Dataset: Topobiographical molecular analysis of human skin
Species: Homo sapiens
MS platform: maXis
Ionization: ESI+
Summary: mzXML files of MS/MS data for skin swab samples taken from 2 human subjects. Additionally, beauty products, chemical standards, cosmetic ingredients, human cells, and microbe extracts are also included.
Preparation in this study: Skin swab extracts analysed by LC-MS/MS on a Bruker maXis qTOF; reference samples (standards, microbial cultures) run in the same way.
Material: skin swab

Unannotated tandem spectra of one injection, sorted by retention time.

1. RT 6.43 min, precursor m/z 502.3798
Short, up to 10%: 265.160; 271.158 | Medium, 10 to 40%: 132.088; 133.083; 209.116; 291.229; 359.207; 408.336; 425.368; 486.347; 502.372 | Tall, over 40%: 407.336; 424.363; 485.345

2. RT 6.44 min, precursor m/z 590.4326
Short, up to 10%: 127.143; 133.084; 177.113; 221.141; 235.133; 247.205; 265.163; 291.235; 335.254; 447.263; 448.261 | Medium, 10 to 40%: 574.404 | Tall, over 40%: 573.400; 590.426

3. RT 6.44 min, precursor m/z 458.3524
Short, up to 10%: 165.092; 171.116; 247.202; 317.184 | Medium, 10 to 40%: 91.054; 121.065; 177.112; 221.137; 227.123; 271.150; 316.185; 442.326 | Tall, over 40%: 315.180; 441.320

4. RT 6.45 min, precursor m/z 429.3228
Short, up to 10%: 113.964; 120.043; 143.066; 220.183; 258.250; 325.326; 340.191; 413.295 | Medium, 10 to 40%: 133.086; 143.087; 240.232; 286.133; 324.325 | Tall, over 40%: 429.320

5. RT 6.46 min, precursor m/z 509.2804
Short, up to 10%: 121.108; 408.341; 409.343; 421.217; 422.229; 431.328; 506.303 | Medium, 10 to 40%: 430.320 | Tall, over 40%: 429.317; 507.329

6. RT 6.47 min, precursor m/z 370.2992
Short, up to 10%: 98.059; 115.087; 127.146; 267.988; 331.230; 353.307; 355.373; 356.172 | Medium, 10 to 40%: 121.071; 133.085; 165.088; 209.117; 228.128 | Tall, over 40%: 227.128

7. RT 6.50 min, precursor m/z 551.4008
Short, up to 10%: 133.085; 221.139; 451.360; 452.373; 470.393; 545.355; 545.863 | Medium, 10 to 40%: 468.386; 469.389; 474.347; 542.878; 543.387; 551.393 | Tall, over 40%: 473.344

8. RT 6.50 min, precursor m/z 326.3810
Short, up to 10%: 95.091; 103.076; 108.084; 151.150; 186.025; 203.087; 263.915; 285.233; 306.277; 310.173; 314.163 | Medium, 10 to 40%: 183.101; 285.277 | Tall, over 40%: 326.377

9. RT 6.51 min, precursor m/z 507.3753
Short, up to 10%: 133.085; 406.741 | Medium, 10 to 40%: 177.110; 221.138; 414.762; 415.258; 490.344; 499.860; 500.360; 501.825; 505.872 | Tall, over 40%: 498.855; 499.355; 501.329

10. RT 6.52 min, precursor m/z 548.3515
Short, up to 10%: 257.247; 283.175; 403.232; 453.365; 470.395; 530.378 | Medium, 10 to 40%: 221.137; 452.364; 469.393; 473.344; 529.376; 546.399 | Tall, over 40%: 451.363; 468.389

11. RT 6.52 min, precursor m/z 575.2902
Short, up to 10%: 105.031; 142.937; 149.059; 149.098; 177.112; 193.087; 239.086; 284.262; 455.333; 456.331; 471.326; 496.414 | Medium, 10 to 40%: 163.076 | Tall, over 40%: 575.284

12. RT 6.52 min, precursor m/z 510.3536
Medium, 10 to 40%: 133.082; 333.197; 499.356; 499.857; 501.335; 501.830; 502.335; 507.331; 508.332; 508.360 | Tall, over 40%: 498.856; 507.367; 507.873; 510.347

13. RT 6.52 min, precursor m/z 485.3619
Short, up to 10%: 213.218; 377.218 | Medium, 10 to 40%: 133.084; 221.137; 265.165; 392.747; 395.227; 479.821; 482.405; 483.358 | Tall, over 40%: 476.844; 477.342; 477.842; 479.318

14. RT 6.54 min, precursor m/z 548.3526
Short, up to 10%: 119.085; 371.235 | Medium, 10 to 40%: 133.082; 257.252; 403.233; 452.365; 469.391; 470.390; 473.338; 529.371; 545.334; 546.395 | Tall, over 40%: 451.361; 468.387

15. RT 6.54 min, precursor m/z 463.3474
Short, up to 10%: 257.244; 313.742; 362.219; 370.734 | Medium, 10 to 40%: 133.085; 177.110; 243.151; 371.233; 455.831; 457.808 | Tall, over 40%: 454.827; 455.327; 457.304; 463.341

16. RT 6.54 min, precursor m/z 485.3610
Medium, 10 to 40%: 131.072; 133.085; 338.228; 392.749; 465.380; 477.844; 479.314; 479.819; 482.402; 483.367; 483.408; 483.849 | Tall, over 40%: 476.839; 477.340

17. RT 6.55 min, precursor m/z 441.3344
Short, up to 10%: 243.150; 309.109; 421.349 | Medium, 10 to 40%: 133.084; 340.210; 340.713; 348.722; 351.201; 433.816; 435.795; 438.377 | Tall, over 40%: 432.814; 433.316; 435.293

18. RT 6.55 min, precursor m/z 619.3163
Short, up to 10%: 142.939; 239.083; 243.119; 265.100; 275.189; 283.266; 284.260; 499.359; 515.349; 539.350; 616.491; 617.395 | Medium, 10 to 40%: 500.362 | Tall, over 40%: 619.310

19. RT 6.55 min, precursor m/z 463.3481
Medium, 10 to 40%: 292.229; 301.219; 301.277; 314.741; 320.193; 347.179; 362.717; 370.732; 383.287; 455.842 | Tall, over 40%: 454.828; 455.325; 457.308; 457.811

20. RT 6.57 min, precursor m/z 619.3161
Short, up to 10%: 133.085; 142.936; 239.085; 243.118; 283.260; 287.141; 363.251; 451.306; 499.358; 500.362; 515.352; 615.489; 616.492 | Tall, over 40%: 619.309

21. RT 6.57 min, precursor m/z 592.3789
Short, up to 10%: 207.136; 208.141; 265.173; 283.262; 573.401; 589.393 | Medium, 10 to 40%: 121.063; 149.096; 496.392; 513.418; 517.370; 590.424 | Tall, over 40%: 495.387; 512.415

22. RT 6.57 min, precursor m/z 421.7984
Medium, 10 to 40%: 133.086; 163.073; 177.107; 239.147; 329.185; 407.335; 411.305; 414.284; 419.275; 420.277 | Tall, over 40%: 410.801; 413.280; 413.780; 421.794

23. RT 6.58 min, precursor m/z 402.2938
Medium, 10 to 40%: 102.066; 147.113; 290.163; 391.263; 392.764; 396.314 | Tall, over 40%: 199.128; 307.175; 318.192; 391.769; 399.247; 399.305; 399.773; 400.304

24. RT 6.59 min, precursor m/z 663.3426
Short, up to 10%: 142.939; 239.086; 265.100; 283.261; 287.144; 319.217; 363.249; 544.388; 561.394; 562.401; 563.394; 660.521 | Medium, 10 to 40%: 543.385 | Tall, over 40%: 663.336

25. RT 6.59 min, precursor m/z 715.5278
Medium, 10 to 40%: 157.123; 169.196; 177.111; 215.165; 221.135; 257.243; 265.161; 273.204; 283.265; 301.273; 309.191; 547.333 | Tall, over 40%: 133.084; 715.523

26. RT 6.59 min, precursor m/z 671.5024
Medium, 10 to 40%: 146.092; 175.093; 213.220; 221.136; 283.183; 327.207; 353.217; 459.277; 503.306 | Tall, over 40%: 133.085; 177.111; 257.245; 301.273; 671.494

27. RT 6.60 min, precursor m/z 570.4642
Medium, 10 to 40%: 121.062; 133.085; 149.093; 207.131; 221.139; 265.164; 284.262; 301.270; 309.181; 371.224; 554.437; 568.863 | Tall, over 40%: 553.428; 570.456

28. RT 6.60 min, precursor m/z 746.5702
Medium, 10 to 40%: 309.193; 650.457; 731.543; 739.988 | Tall, over 40%: 133.084; 177.113; 243.128; 277.094; 283.262; 649.441; 663.323; 729.539; 739.010; 739.483

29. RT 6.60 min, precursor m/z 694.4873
Short, up to 10%: 133.086; 157.118; 177.112; 221.141; 283.261; 463.256; 600.465; 613.330; 690.526; 691.441; 691.518; 692.497; 692.530 | Tall, over 40%: 694.478

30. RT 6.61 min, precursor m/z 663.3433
Short, up to 10%: 133.085; 142.937; 177.115; 195.059; 239.085; 283.262; 284.265; 327.139; 544.392; 562.400; 583.436; 584.442 | Medium, 10 to 40%: 543.386 | Tall, over 40%: 663.335

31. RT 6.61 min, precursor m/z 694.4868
Short, up to 10%: 133.083; 199.126; 215.161; 221.141; 284.261; 355.273; 365.138; 601.467; 652.398; 690.526 | Medium, 10 to 40%: 283.262; 600.464; 691.529 | Tall, over 40%: 694.477

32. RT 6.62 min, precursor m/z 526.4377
Short, up to 10%: 199.134; 271.260; 278.185; 315.287; 328.207; 349.212; 494.297 | Medium, 10 to 40%: 133.085; 177.110; 227.123; 510.407; 511.352 | Tall, over 40%: 327.198; 509.401

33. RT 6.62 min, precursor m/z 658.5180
Short, up to 10%: 163.074; 177.109; 267.167; 271.259; 459.287; 543.387; 642.470; 642.505 | Medium, 10 to 40%: 133.084; 283.263; 562.401; 641.481 | Tall, over 40%: 561.397; 658.511

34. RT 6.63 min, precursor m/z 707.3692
Short, up to 10%: 133.085; 283.262; 366.134; 407.272; 605.426; 606.429; 607.428; 627.469; 628.472; 703.538 | Medium, 10 to 40%: 365.137; 587.414; 588.421 | Tall, over 40%: 707.362

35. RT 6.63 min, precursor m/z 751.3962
Short, up to 10%: 284.264; 327.132; 353.220; 413.193; 633.448; 649.450; 747.558; 748.575 | Medium, 10 to 40%: 283.262; 631.438; 632.442; 650.448; 651.455 | Tall, over 40%: 751.387

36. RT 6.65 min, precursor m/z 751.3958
Short, up to 10%: 345.233; 651.452; 672.497 | Medium, 10 to 40%: 133.086; 177.109; 283.263; 284.262; 631.435; 632.446; 649.451; 671.495; 747.565; 748.566 | Tall, over 40%: 751.389

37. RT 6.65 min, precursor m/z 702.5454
Medium, 10 to 40%: 161.121; 177.113; 233.057; 309.190; 365.154; 694.954; 697.433 | Tall, over 40%: 133.086; 283.262; 284.262; 413.196; 605.424; 685.511; 686.510

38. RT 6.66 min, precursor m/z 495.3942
Short, up to 10%: 113.130; 134.091; 188.103; 328.206 | Medium, 10 to 40%: 169.194; 213.218; 221.136; 257.245; 301.273; 451.362 | Tall, over 40%: 133.086; 177.111; 327.201; 495.387

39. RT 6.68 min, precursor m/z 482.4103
Short, up to 10%: 117.092; 175.128; 221.135; 265.173; 271.260; 284.178; 315.290 | Medium, 10 to 40%: 133.085; 177.112; 291.720 | Tall, over 40%: 283.175; 465.376; 466.381; 482.404

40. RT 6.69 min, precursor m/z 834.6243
Short, up to 10%: 133.084; 177.113; 284.265; 737.503; 818.504; 818.589; 819.022; 827.542; 828.043; 829.513 | Medium, 10 to 40%: 283.262; 817.581; 827.035 | Tall, over 40%: 834.616

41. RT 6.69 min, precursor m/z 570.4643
Short, up to 10%: 183.212; 221.136; 309.188; 315.284; 555.433 | Medium, 10 to 40%: 133.086; 177.110; 283.261; 297.239; 371.226; 372.229; 554.439 | Tall, over 40%: 553.430; 570.456

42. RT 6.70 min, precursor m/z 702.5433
Short, up to 10%: 177.108; 178.117; 221.136; 265.163; 284.271; 415.242; 441.260; 686.505; 687.522; 694.958 | Medium, 10 to 40%: 133.083; 283.262; 685.507 | Tall, over 40%: 702.535

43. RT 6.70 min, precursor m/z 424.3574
Short, up to 10%: 178.106; 195.121; 211.060; 239.191; 257.246; 301.274; 319.285 | Medium, 10 to 40%: 133.084; 177.106; 240.154; 271.153; 408.340 | Tall, over 40%: 239.148; 407.335

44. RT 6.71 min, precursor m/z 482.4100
Short, up to 10%: 117.090; 134.087; 161.116; 183.206; 195.124; 221.136; 233.174; 284.174 | Medium, 10 to 40%: 133.084; 177.109; 271.262; 466.382 | Tall, over 40%: 283.174; 465.378

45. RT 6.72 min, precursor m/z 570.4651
Short, up to 10%: 283.172 | Medium, 10 to 40%: 133.086; 177.114; 221.137; 239.236; 283.264; 284.258; 371.226; 372.234; 554.435; 555.444; 568.335 | Tall, over 40%: 553.429; 570.458

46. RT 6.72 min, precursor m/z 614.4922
Medium, 10 to 40%: 133.086; 177.109; 221.138; 255.232; 265.161; 315.292; 599.453; 612.020; 612.362; 612.980 | Tall, over 40%: 283.262; 415.251; 597.455; 598.462

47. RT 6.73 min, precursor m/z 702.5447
Short, up to 10%: 133.086; 177.112; 221.138; 284.265; 305.145; 503.311; 686.509; 694.960; 697.434; 697.923; 700.422 | Medium, 10 to 40%: 283.261; 685.507 | Tall, over 40%: 702.535

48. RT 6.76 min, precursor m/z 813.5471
Short, up to 10%: 285.268; 331.173; 349.183; 393.206; 437.238; 481.257; 525.289; 805.025; 807.487 | Medium, 10 to 40%: 133.085; 177.112; 284.265 | Tall, over 40%: 283.262; 813.539

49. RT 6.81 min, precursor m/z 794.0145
Short, up to 10%: 177.110; 481.264; 783.003; 784.014 | Medium, 10 to 40%: 133.085; 284.265; 790.585; 791.523; 791.588; 792.027 | Tall, over 40%: 283.261

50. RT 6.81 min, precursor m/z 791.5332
Short, up to 10%: 95.048; 177.112; 239.149; 285.268; 481.262; 525.288; 783.007; 783.516; 785.993 | Medium, 10 to 40%: 133.084; 284.266 | Tall, over 40%: 283.262; 791.523

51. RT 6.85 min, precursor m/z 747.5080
Short, up to 10%: 137.060; 261.129; 287.151; 375.203; 437.236; 481.259; 638.747; 739.977 | Medium, 10 to 40%: 133.084; 177.113; 284.265; 738.979; 739.485 | Tall, over 40%: 283.261

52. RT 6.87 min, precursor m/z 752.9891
Short, up to 10%: 285.269; 419.224; 741.960; 742.468 | Medium, 10 to 40%: 133.085; 284.266; 750.978; 751.479 | Tall, over 40%: 283.263; 749.974; 750.476

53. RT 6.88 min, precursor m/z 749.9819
Short, up to 10%: 133.085; 177.111; 738.982; 739.486 | Medium, 10 to 40%: 284.265; 747.497; 748.000; 749.974 | Tall, over 40%: 283.262

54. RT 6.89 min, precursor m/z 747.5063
Short, up to 10%: 331.171; 437.235; 738.985; 739.490 | Medium, 10 to 40%: 133.085; 177.110; 284.265 | Tall, over 40%: 283.263; 747.499

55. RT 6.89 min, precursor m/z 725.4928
Short, up to 10%: 133.084; 177.110; 261.133; 287.141; 311.291; 463.254; 717.968; 719.450; 719.956 | Medium, 10 to 40%: 284.266; 716.965; 717.469 | Tall, over 40%: 283.262; 725.482

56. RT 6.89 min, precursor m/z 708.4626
Short, up to 10%: 133.086; 177.112; 365.137; 697.434; 697.937; 698.439; 704.469; 705.427 | Medium, 10 to 40%: 284.266; 706.949 | Tall, over 40%: 283.262; 705.947; 706.450; 708.455

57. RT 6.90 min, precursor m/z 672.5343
Medium, 10 to 40%: 115.108; 177.111; 233.174; 239.146; 284.268; 289.235; 290.241; 309.273; 311.289; 371.236; 655.505 | Tall, over 40%: 173.153; 231.196; 283.261

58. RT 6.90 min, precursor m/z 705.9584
Short, up to 10%: 177.111; 199.096; 349.186; 695.462; 697.429; 697.937; 702.525; 703.537 | Medium, 10 to 40%: 133.085; 284.267; 694.959; 703.973 | Tall, over 40%: 283.262; 703.470

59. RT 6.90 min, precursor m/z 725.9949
Short, up to 10%: 111.044; 133.085; 199.096; 255.233; 285.270; 288.152; 481.258; 525.292; 717.471; 719.450 | Medium, 10 to 40%: 284.265; 716.970 | Tall, over 40%: 283.261; 725.987

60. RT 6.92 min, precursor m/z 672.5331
Short, up to 10%: 133.085; 174.157; 177.113; 249.203; 309.275; 311.292; 655.499; 656.502 | Medium, 10 to 40%: 115.109; 173.153; 231.193; 283.262; 284.264 | Tall, over 40%: 672.525

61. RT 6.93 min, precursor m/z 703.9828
Short, up to 10%: 239.230; 311.297; 365.137; 685.518; 701.433 | Medium, 10 to 40%: 133.084; 177.111; 284.264; 694.955; 695.460; 697.441; 697.925 | Tall, over 40%: 283.263; 703.972

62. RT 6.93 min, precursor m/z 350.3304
Short, up to 10%: 142.937; 148.117; 152.098; 174.138; 181.120; 183.201; 209.040; 267.122; 331.252; 334.296; 348.287 | Medium, 10 to 40%: 133.085; 333.298 | Tall, over 40%: 151.095

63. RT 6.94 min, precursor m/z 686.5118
Short, up to 10%: 177.110; 283.174; 670.474 | Medium, 10 to 40%: 133.084; 256.235; 284.265; 669.475; 675.425; 675.927; 676.425; 684.443 | Tall, over 40%: 255.231; 283.263; 686.503

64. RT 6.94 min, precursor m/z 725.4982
Short, up to 10%: 177.108; 219.122; 255.232; 331.175; 393.212; 716.965; 717.480; 718.470; 719.447; 722.464; 723.461 | Medium, 10 to 40%: 133.084; 284.265 | Tall, over 40%: 283.261

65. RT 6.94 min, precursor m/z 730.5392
Short, up to 10%: 285.270; 353.218; 720.453 | Medium, 10 to 40%: 133.084; 177.111; 255.229; 284.266; 719.450; 719.949; 727.962; 728.460; 728.969; 730.541 | Tall, over 40%: 283.263

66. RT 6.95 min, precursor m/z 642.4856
Short, up to 10%: 632.394; 639.904 | Medium, 10 to 40%: 177.108; 243.123; 256.234; 284.265; 309.273; 311.285; 625.452; 631.401; 640.402 | Tall, over 40%: 255.231; 283.262; 642.476

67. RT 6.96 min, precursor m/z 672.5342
Medium, 10 to 40%: 133.087; 173.152; 177.112; 233.176; 255.230; 284.269; 289.229; 291.211; 357.185; 437.235; 664.944 | Tall, over 40%: 283.262; 655.494; 672.526

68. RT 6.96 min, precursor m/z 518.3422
Medium, 10 to 40%: 177.110; 232.126; 237.224; 239.147; 271.263; 281.237; 283.171; 284.265; 316.178; 422.357; 438.374; 511.301; 515.367 | Tall, over 40%: 421.350

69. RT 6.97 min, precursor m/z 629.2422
Short, up to 10%: 201.114; 365.150; 425.336; 503.275; 626.338; 627.395 | Medium, 10 to 40%: 133.082; 163.072; 283.262; 284.268; 309.277; 311.290; 626.422 | Tall, over 40%: 629.235

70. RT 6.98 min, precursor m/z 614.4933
Medium, 10 to 40%: 177.112; 221.139; 272.263; 283.264; 284.264; 488.361; 531.382; 532.376; 598.469; 598.888; 606.903; 607.408 | Tall, over 40%: 487.359; 597.456

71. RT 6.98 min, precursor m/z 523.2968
Medium, 10 to 40%: 133.086; 177.109; 227.162; 255.223; 256.235; 271.261; 283.267; 421.358; 444.336; 510.403; 521.332 | Tall, over 40%: 327.201; 443.332; 509.404

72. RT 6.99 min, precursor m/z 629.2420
Short, up to 10%: 168.112; 239.080; 284.265; 299.244; 309.189; 311.289; 381.051; 466.347; 487.375; 615.611; 626.398 | Medium, 10 to 40%: 163.076; 283.265 | Tall, over 40%: 629.234

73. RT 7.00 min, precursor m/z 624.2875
Short, up to 10%: 106.036; 164.075; 269.244; 283.265; 284.267; 329.953; 421.253; 613.904 | Medium, 10 to 40%: 105.033; 107.086; 221.114; 369.128; 427.172 | Tall, over 40%: 163.073

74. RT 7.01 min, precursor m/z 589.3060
Short, up to 10%: 133.085; 142.936; 177.109; 283.262; 309.192; 309.282; 311.290; 367.292; 469.359; 470.357; 509.403; 510.429; 546.353 | Tall, over 40%: 589.299

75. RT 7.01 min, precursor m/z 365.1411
Tall, over 40%: 119.019; 138.983; 142.166; 152.068; 158.993; 201.142; 216.104; 232.065; 251.049; 252.047; 292.837; 298.265; 327.254; 347.316

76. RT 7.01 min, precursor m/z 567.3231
Short, up to 10%: 123.989; 141.087; 183.218; 254.143; 271.167; 283.258; 308.211; 327.196; 553.428; 554.421; 565.378 | Medium, 10 to 40%: 371.230; 488.363 | Tall, over 40%: 487.358

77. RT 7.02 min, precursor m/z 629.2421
Short, up to 10%: 105.035; 163.074; 164.077; 171.084; 177.112; 212.124; 243.120; 311.294; 323.099; 513.375; 620.039; 627.299 | Medium, 10 to 40%: 261.106 | Tall, over 40%: 629.235

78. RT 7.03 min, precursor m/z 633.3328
Short, up to 10%: 133.084; 142.938; 177.111; 217.107; 239.088; 283.261; 311.292; 425.324; 514.377; 631.240; 631.437 | Medium, 10 to 40%: 513.378; 630.240 | Tall, over 40%: 633.324

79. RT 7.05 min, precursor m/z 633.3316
Short, up to 10%: 283.257; 287.143; 391.240; 514.373; 622.933; 623.436; 625.917; 628.915; 631.241 | Medium, 10 to 40%: 133.085; 513.373; 553.428; 630.236 | Tall, over 40%: 633.323

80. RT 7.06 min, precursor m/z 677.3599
Short, up to 10%: 241.089; 265.096; 283.259; 366.144; 377.262; 598.452; 675.474 | Medium, 10 to 40%: 142.940; 309.278; 311.295; 365.137; 558.402 | Tall, over 40%: 557.398; 677.352

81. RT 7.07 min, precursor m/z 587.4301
Short, up to 10%: 274.115; 312.298; 414.810; 550.081; 583.721 | Medium, 10 to 40%: 133.084; 177.113; 283.259; 311.290; 578.900; 579.410; 580.401; 582.394 | Tall, over 40%: 587.424

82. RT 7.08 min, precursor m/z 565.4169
Short, up to 10%: 259.118; 283.266; 333.183; 505.861; 556.348; 558.408; 562.942; 563.353 | Medium, 10 to 40%: 133.085; 556.898; 557.399; 559.375; 559.877 | Tall, over 40%: 565.411

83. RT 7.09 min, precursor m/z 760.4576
Short, up to 10%: 133.086; 291.129; 297.277; 463.245; 645.457; 748.458; 753.491; 754.003; 756.489 | Medium, 10 to 40%: 283.262; 311.293; 312.293 | Tall, over 40%: 663.465; 664.468

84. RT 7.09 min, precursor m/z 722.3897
Medium, 10 to 40%: 193.115; 221.132; 284.264; 309.193; 602.431; 641.489; 703.767; 712.422 | Tall, over 40%: 133.081; 243.119; 283.263; 311.295; 601.432; 722.384

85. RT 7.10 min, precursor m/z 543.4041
Short, up to 10%: 133.085; 229.141; 492.867; 494.849; 495.334; 497.317; 531.679; 535.884; 536.383; 537.357; 537.866 | Medium, 10 to 40%: 534.884; 535.384 | Tall, over 40%: 543.398

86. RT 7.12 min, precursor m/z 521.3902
Short, up to 10%: 133.084; 177.109; 285.278; 414.756; 439.169; 470.349; 472.829; 515.857; 516.345 | Medium, 10 to 40%: 512.871; 513.371; 513.872; 515.346 | Tall, over 40%: 521.384

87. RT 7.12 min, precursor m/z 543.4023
Medium, 10 to 40%: 118.090; 228.124; 245.137; 397.027; 475.273; 494.836; 495.338; 534.881; 535.386; 535.881; 537.356; 540.445; 541.410 | Tall, over 40%: 543.396

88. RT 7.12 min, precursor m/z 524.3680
Medium, 10 to 40%: 133.085; 243.159; 351.206; 507.391; 513.368; 513.872; 515.343; 515.842; 516.351 | Tall, over 40%: 512.874; 521.381; 521.883; 522.390; 524.365

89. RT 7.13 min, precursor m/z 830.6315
Medium, 10 to 40%: 428.217; 525.273; 730.485; 828.050; 828.503 | Tall, over 40%: 157.121; 283.261; 311.292; 312.295; 427.209; 819.043; 822.013; 827.564; 828.571

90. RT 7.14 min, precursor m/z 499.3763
Short, up to 10%: 252.169; 329.310; 384.235; 395.228; 421.196; 491.859; 494.339; 497.363 | Medium, 10 to 40%: 133.085; 221.139; 493.835 | Tall, over 40%: 490.857; 491.360; 493.332

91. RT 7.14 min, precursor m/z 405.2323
Short, up to 10%: 99.078; 147.125; 158.019; 162.907; 175.131; 195.120; 312.291; 327.269 | Medium, 10 to 40%: 149.024; 326.273; 403.290 | Tall, over 40%: 325.271
